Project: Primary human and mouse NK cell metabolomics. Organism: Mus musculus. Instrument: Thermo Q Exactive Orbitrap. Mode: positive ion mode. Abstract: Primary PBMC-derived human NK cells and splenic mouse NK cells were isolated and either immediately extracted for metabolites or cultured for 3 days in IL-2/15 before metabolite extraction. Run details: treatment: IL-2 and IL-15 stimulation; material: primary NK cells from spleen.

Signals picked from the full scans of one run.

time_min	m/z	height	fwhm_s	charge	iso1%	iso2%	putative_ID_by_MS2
0.17	74.097	2.8e5	20	-	-	-
0.38	113.108	3.0e4	15	-	-	-
0.42	81.045	2.7e4	38	-	-	-
0.42	118.087	2.6e4	10	-	-	-
0.51	138.091	3.1e4	23	-	-	-
0.68	74.097	1.0e5	17	-	-	-
0.76	122.097	1.5e5	15	-	-	-
0.80	88.076	3.7e4	10	-	-	-
0.93	74.097	1.3e5	18	-	-	-
0.93	167.154	1.7e4	124	-	-	-	C10H19N2+
0.97	171.149	1.9e5	68	-	-	-
0.97	118.087	2.9e4	33	-	-	-
1.01	88.076	6.0e4	55	-	-	-
1.06	122.097	1.6e5	25	-	-	-	C8H12N+
1.06	79.022	4.3e4	42	-	-	-
1.14	138.091	3.8e4	40	-	-	-
1.14	118.087	3.0e4	29	-	-	-
1.18	90.092	3.3e4	37	1	6	-
1.38	135.102	5.8e4	42	-	-	-
1.42	171.149	1.3e5	22	-	-	-
1.54	122.097	1.6e5	24	-	-	-
1.71	88.076	5.0e4	56	-	-	-
1.75	83.061	1.2e5	59	-	-	-
1.75	914.432	3.4e4	13	1	59	-
1.79	902.395	4.1e5	11	1	58	19
1.79	886.401	3.1e5	11	1	55	18
1.79	122.097	1.7e5	13	-	-	-
1.79	904.591	1.5e5	11	1	54	21
1.79	654.332	1.4e5	11	1	35	-
1.79	836.544	7.4e4	11	1	53	-	C46H78NO10P [M+H]+
1.79	838.559	4.7e4	9	-	-	-
1.79	790.562	4.6e4	11	1	34	62
1.79	869.374	4.3e4	15	1	56	-
1.79	344.226	3.4e4	15	-	-	-
1.79	885.367	3.0e4	9	-	-	-
1.79	708.513	2.9e4	11	-	-	-
1.79	930.426	2.6e4	9	1	86	-
1.79	788.544	2.3e4	13	-	-	-
1.79	812.545	2.0e4	11	-	-	-
1.79	682.362	1.8e4	13	-	-	-
1.79	840.574	1.8e4	11	-	-	-
1.82	680.481	2.4e5	11	1	43	12
1.82	79.022	5.2e4	40	-	-	-
1.82	663.454	4.4e4	13	1	49	-
1.82	419.316	3.9e4	18	1	26	-
1.82	330.210	3.2e4	9	-	-	-
1.82	400.244	2.7e4	87	-	-	-
1.82	536.165	2.3e4	18	1	52	-
1.82	776.559	2.0e4	20	1	72	-
1.86	244.191	6.8e5	13	1	14	-	C13H26NO3+
1.86	391.284	2.4e5	15	1	27	-
1.86	173.133	1.8e5	11	1	12	-
1.86	163.148	1.0e5	11	-	-	-
1.86	208.170	8.8e4	13	1	15	-
1.86	211.169	5.2e4	17	-	-	-
1.86	229.180	5.1e4	15	-	-	-
1.86	399.251	4.7e4	11	-	-	-
1.86	181.159	4.6e4	13	-	-	-
1.86	748.528	4.0e4	13	1	56	-
1.86	700.573	3.4e4	17	1	65	-
1.86	149.133	3.0e4	15	-	-	-
1.86	752.559	2.9e4	22	1	62	-
1.86	240.232	2.8e4	15	-	-	-
1.86	131.086	2.4e4	13	-	-	-
1.86	199.193	2.2e4	8	-	-	-
1.86	707.666	2.1e4	8	-	-	-
1.86	364.358	2.1e4	11	-	-	-
1.86	424.364	1.9e4	15	-	-	-
1.86	363.253	1.9e4	8	-	-	-
1.86	303.305	1.8e4	13	-	-	-
1.86	182.154	1.7e4	24	-	-	-
1.86	81.070	1.7e4	13	-	-	-
1.89	338.342	1.0e7	15	1	24	3
1.89	675.677	2.8e6	11	1	49	13	C44H87N2O2+
1.89	393.286	2.6e6	11	1	22	3
1.89	355.368	1.7e6	13	1	24	2
1.89	336.326	1.2e6	13	1	25	7
1.89	376.260	8.6e5	11	1	21	2	C21H34N3O3+
1.89	228.196	6.9e5	17	1	15	-	C13H26NO2+
1.89	352.321	6.6e5	13	1	24	2	C22H42NO2+
1.89	386.327	4.4e5	13	1	24	5
1.89	226.180	3.4e5	13	1	12	-
1.89	383.400	3.1e5	15	1	27	-
1.89	304.248	3.1e5	13	1	18	-
1.89	723.661	2.2e5	11	1	46	12
1.89	209.154	2.2e5	13	1	17	-
1.89	334.311	1.9e5	13	1	29	-	C22H40NO+
1.89	673.661	1.8e5	11	1	52	-
1.89	354.337	1.8e5	13	1	27	-
1.89	75.075	1.6e5	11	-	-	-
1.89	366.373	1.6e5	15	1	25	-
1.89	198.185	1.6e5	13	1	13	-
1.89	313.144	1.4e5	15	1	18	-
1.89	431.385	1.3e5	15	1	28	-
1.89	353.353	1.2e5	13	1	27	-
1.89	199.170	1.1e5	15	-	-	-
1.89	321.315	1.1e5	13	1	23	-
1.89	191.143	1.1e5	13	1	10	-
1.89	703.708	9.7e4	11	1	52	-
1.89	149.024	9.3e4	15	-	-	-
1.89	403.353	8.4e4	13	1	22	-
1.89	287.222	8.3e4	13	1	24	-
1.89	724.528	7.5e4	15	1	59	22
1.89	370.332	7.5e4	13	1	34	-
1.89	75.186	7.2e4	11	-	-	-
1.89	368.316	6.6e4	15	1	19	-
1.89	319.300	5.9e4	13	1	20	-
1.89	209.178	5.8e4	13	-	-	-
1.89	466.176	5.5e4	11	-	-	-
1.89	227.164	5.4e4	15	-	-	-
1.89	312.326	5.2e4	15	-	-	-
1.89	768.554	5.0e4	17	1	45	-
1.89	806.571	4.7e4	15	1	52	-
1.89	746.606	4.5e4	27	-	-	-
1.89	272.222	4.3e4	20	-	-	-
1.89	463.365	4.2e4	11	-	-	-
1.89	212.201	3.8e4	13	-	-	-
1.89	335.295	3.7e4	13	-	-	-
1.89	193.159	3.7e4	15	-	-	-
1.89	245.175	3.4e4	13	-	-	-
1.89	671.646	3.4e4	11	1	69	-
1.89	300.199	3.4e4	11	-	-	-
1.89	366.301	3.4e4	13	-	-	-
1.89	254.212	3.2e4	13	-	-	-
1.89	380.337	3.1e4	11	-	-	-
1.89	356.353	3.1e4	13	-	-	-
1.89	351.337	3.0e4	13	-	-	-
1.89	170.154	3.0e4	13	-	-	-
1.89	254.248	2.9e4	11	-	-	-
1.89	449.349	2.9e4	11	-	-	-
1.89	397.379	2.6e4	11	-	-	-
1.89	381.384	2.6e4	13	-	-	-
1.89	396.395	2.5e4	15	-	-	-
1.89	111.117	2.5e4	11	-	-	-
1.89	415.390	2.4e4	15	-	-	-
1.89	678.507	2.3e4	15	-	-	-
1.89	350.327	2.3e4	8	-	-	-
1.89	438.379	2.3e4	15	-	-	-
1.89	200.165	2.2e4	24	-	-	-
1.89	409.281	2.2e4	11	-	-	-
1.89	384.772	2.1e4	11	-	-	-
1.89	238.217	2.0e4	15	-	-	-
1.89	410.348	2.0e4	9	-	-	-
1.89	454.374	2.0e4	8	-	-	-
1.89	718.538	1.9e4	15	-	-	-
1.89	190.050	1.9e4	8	-	-	-
1.89	210.186	1.9e4	17	-	-	-
1.89	184.170	1.8e4	20	-	-	-
1.89	558.319	1.8e4	11	-	-	-
1.89	691.672	1.7e4	8	-	-	-
1.89	742.538	1.6e4	13	-	-	-
1.93	760.586	4.2e5	24	1	47	12	PC 34:1, C42H82NO8P [M+H]+
1.93	786.601	3.6e5	24	1	48	30	C44H85NO8P+
1.93	387.193	3.2e5	11	1	21	-
1.93	404.220	2.9e5	11	1	21	-
1.93	732.554	1.9e5	17	1	47	-
1.93	310.311	1.6e5	13	1	22	-
1.93	530.288	1.4e5	13	1	31	-
1.93	758.570	1.4e5	20	1	56	-
1.93	421.318	1.2e5	11	1	23	-
1.93	554.288	1.1e5	11	1	29	-
1.93	279.159	9.9e4	11	1	16	-
1.93	784.585	9.6e4	17	1	49	-
1.93	782.570	8.0e4	17	1	60	-
1.93	808.586	7.7e4	17	1	60	-
1.93	706.539	7.3e4	17	1	59	-
1.93	647.645	6.7e4	11	1	55	-
1.93	340.358	6.3e4	17	1	19	-
1.93	812.616	5.4e4	15	1	37	-
1.93	304.176	5.3e4	11	-	-	-
1.93	432.251	5.0e4	11	-	-	-
1.93	350.305	4.9e4	13	1	20	-
1.93	308.295	4.8e4	13	-	-	-
1.93	324.290	4.2e4	13	-	-	-
1.93	556.305	4.1e4	13	-	-	-
1.93	288.254	3.8e4	11	-	-	-
1.93	704.523	3.7e4	13	-	-	-
1.93	399.395	3.6e4	13	-	-	-
1.93	834.601	3.6e4	17	1	63	-
1.93	284.295	3.5e4	15	-	-	-
1.93	750.544	3.0e4	17	1	55	-
1.93	282.279	2.9e4	17	-	-	-
1.93	175.148	2.7e4	17	-	-	-
1.93	744.554	2.7e4	22	1	61	-
1.93	794.605	2.7e4	17	1	58	-
1.93	229.144	2.7e4	8	-	-	-
1.93	508.303	2.7e4	8	-	-	-
1.93	394.353	2.6e4	11	-	-	-
1.93	415.212	2.6e4	11	-	-	-
1.93	338.369	2.6e4	9	-	-	-
1.93	327.337	2.5e4	11	-	-	-
1.93	384.311	2.5e4	13	-	-	-
1.93	768.590	2.4e4	22	1	53	-
1.93	237.185	2.4e4	17	-	-	-
1.93	836.615	2.4e4	17	1	56	-
1.93	746.568	2.2e4	24	1	62	-
1.93	332.280	2.2e4	13	-	-	-
1.93	95.086	2.2e4	13	-	-	-
1.93	242.212	2.2e4	15	-	-	-
1.93	84.509	2.1e4	17	-	-	-
